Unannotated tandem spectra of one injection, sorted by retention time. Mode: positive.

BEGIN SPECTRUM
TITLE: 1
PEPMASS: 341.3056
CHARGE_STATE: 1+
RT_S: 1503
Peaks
{85.074, 12}
{95.064, 38}
{97.079, 34}
{109.147, 25}
{111.148, 21}
{137.125, 14}
{151.089, 7}
{165.184, 6}
{179.132, 9}
{181.203, 5}
{183.058, 6}
{187.200, 3}
{193.234, 5}
{209.104, 15}
{223.127, 4}
{249.275, 15}
{265.230, 6}
{267.230, 66}
{281.230, 13}
{283.132, 7}
{285.307, 100}
{295.234, 4}
{299.169, 5}
{305.260, 6}
{313.168, 3}
{323.203, 36}
{324.156, 7}
END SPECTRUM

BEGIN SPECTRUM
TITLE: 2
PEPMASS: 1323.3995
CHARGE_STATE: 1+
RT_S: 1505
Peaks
{102.891, 3}
{149.045, 4}
{150.125, 3}
{156.857, 3}
{163.061, 5}
{207.069, 6}
{221.087, 4}
{223.064, 12}
{225.043, 6}
{237.080, 100}
{238.081, 17}
{239.077, 11}
{529.362, 4}
{885.960, 3}
{981.383, 3}
END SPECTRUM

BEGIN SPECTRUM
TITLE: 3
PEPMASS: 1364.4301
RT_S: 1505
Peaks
{714.438, 24}
{788.584, 18}
{985.139, 61}
{996.859, 11}
{1023.442, 9}
{1032.125, 14}
{1200.553, 21}
{1214.473, 19}
{1232.743, 41}
{1239.784, 17}
{1266.502, 8}
{1279.247, 35}
{1302.392, 24}
{1304.139, 42}
{1305.952, 90}
{1307.991, 18}
{1318.082, 28}
{1319.888, 23}
{1334.045, 29}
{1346.625, 100}
{1350.114, 24}
END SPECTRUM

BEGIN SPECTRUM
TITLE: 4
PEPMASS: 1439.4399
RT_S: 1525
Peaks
{351.021, 7}
{854.787, 29}
{857.346, 31}
{1108.832, 52}
{1151.894, 30}
{1192.792, 13}
{1252.306, 20}
{1287.326, 28}
{1338.741, 11}
{1354.044, 20}
{1374.155, 12}
{1376.240, 8}
{1379.060, 94}
{1385.074, 8}
{1389.659, 33}
{1390.684, 40}
{1391.875, 56}
{1402.260, 18}
{1403.498, 23}
{1409.665, 89}
{1411.229, 45}
{1421.486, 100}
END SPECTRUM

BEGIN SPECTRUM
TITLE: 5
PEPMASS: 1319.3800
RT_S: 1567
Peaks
{416.364, 29}
{607.523, 40}
{747.198, 16}
{855.380, 18}
{955.269, 17}
{985.459, 15}
{1037.344, 17}
{1093.780, 25}
{1120.137, 16}
{1169.898, 39}
{1228.287, 18}
{1229.049, 25}
{1234.491, 43}
{1235.111, 17}
{1241.537, 23}
{1243.796, 27}
{1256.625, 15}
{1258.445, 24}
{1259.909, 46}
{1264.726, 21}
{1267.047, 35}
{1269.822, 28}
{1271.277, 45}
{1272.848, 26}
{1288.222, 44}
{1299.589, 31}
{1300.833, 100}
{1301.745, 60}
END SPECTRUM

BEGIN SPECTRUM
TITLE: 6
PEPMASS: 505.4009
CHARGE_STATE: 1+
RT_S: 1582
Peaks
{201.119, 3}
{253.026, 21}
{277.163, 4}
{280.945, 4}
{283.069, 8}
{319.373, 3}
{320.026, 4}
{329.361, 3}
{343.100, 3}
{373.221, 3}
{385.224, 4}
{387.243, 7}
{391.210, 3}
{417.048, 3}
{421.113, 8}
{429.328, 3}
{431.261, 5}
{445.142, 18}
{447.245, 7}
{469.179, 11}
{486.694, 7}
{487.344, 24}
{488.284, 11}
{488.939, 5}
{493.565, 4}
{496.730, 52}
{497.406, 22}
{505.404, 100}
END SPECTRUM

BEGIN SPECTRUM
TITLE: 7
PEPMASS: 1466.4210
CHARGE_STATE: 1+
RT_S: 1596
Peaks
{633.584, 11}
{898.883, 18}
{1083.063, 8}
{1133.864, 19}
{1149.211, 9}
{1149.822, 12}
{1216.802, 10}
{1295.135, 10}
{1339.888, 12}
{1371.440, 22}
{1382.531, 26}
{1400.902, 10}
{1404.886, 27}
{1407.123, 57}
{1408.063, 8}
{1410.758, 10}
{1411.932, 16}
{1413.716, 28}
{1416.450, 26}
{1418.803, 12}
{1421.232, 13}
{1431.005, 11}
{1432.400, 14}
{1434.308, 12}
{1435.975, 27}
{1449.518, 100}
{1450.163, 35}
{1451.337, 30}
END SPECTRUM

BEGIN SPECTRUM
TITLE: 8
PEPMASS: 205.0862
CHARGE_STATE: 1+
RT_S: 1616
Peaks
{197.011, 21}
{205.087, 100}
END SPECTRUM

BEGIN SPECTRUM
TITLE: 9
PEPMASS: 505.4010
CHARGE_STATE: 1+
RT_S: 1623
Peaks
{220.026, 3}
{221.136, 3}
{253.031, 25}
{266.921, 5}
{269.033, 7}
{271.073, 6}
{281.074, 8}
{282.957, 4}
{337.816, 3}
{378.109, 5}
{388.142, 3}
{393.267, 5}
{417.234, 12}
{443.292, 6}
{444.486, 3}
{445.127, 13}
{446.310, 8}
{447.214, 8}
{459.221, 4}
{461.391, 4}
{463.356, 5}
{464.245, 4}
{473.152, 4}
{487.334, 20}
{488.283, 24}
{497.048, 100}
END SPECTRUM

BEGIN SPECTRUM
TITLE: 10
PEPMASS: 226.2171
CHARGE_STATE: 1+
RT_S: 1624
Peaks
{86.103, 100}
{100.129, 96}
{127.084, 5}
{136.178, 5}
{141.168, 59}
{150.188, 10}
{155.132, 6}
{166.120, 67}
{167.188, 56}
{168.175, 45}
{169.154, 11}
{184.182, 8}
{185.125, 6}
{198.164, 5}
{208.247, 36}
{209.193, 11}
{226.219, 96}
END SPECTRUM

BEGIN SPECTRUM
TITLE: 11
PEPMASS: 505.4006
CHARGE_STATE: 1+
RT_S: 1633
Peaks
{209.139, 7}
{253.095, 51}
{267.075, 11}
{269.106, 6}
{281.232, 6}
{283.121, 7}
{306.749, 8}
{325.306, 7}
{337.207, 7}
{371.088, 7}
{384.336, 6}
{387.103, 6}
{429.309, 8}
{431.270, 9}
{443.503, 9}
{445.269, 24}
{446.229, 10}
{447.112, 16}
{448.222, 14}
{461.041, 12}
{463.287, 8}
{464.119, 10}
{466.940, 6}
{469.348, 9}
{487.279, 34}
{488.230, 62}
{496.860, 100}
{497.545, 66}
END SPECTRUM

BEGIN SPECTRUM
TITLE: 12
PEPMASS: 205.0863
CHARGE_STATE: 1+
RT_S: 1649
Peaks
{204.144, 4}
{204.176, 8}
{205.087, 19}
{205.123, 40}
{205.148, 21}
{205.170, 100}
{205.196, 10}
END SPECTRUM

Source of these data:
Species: Homo sapiens
Instrument: LTQ Velos ETD
Material: cerebrospinal fluid
Clinical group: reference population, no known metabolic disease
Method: LC-MS/MS lipidomics, positive mode
Project: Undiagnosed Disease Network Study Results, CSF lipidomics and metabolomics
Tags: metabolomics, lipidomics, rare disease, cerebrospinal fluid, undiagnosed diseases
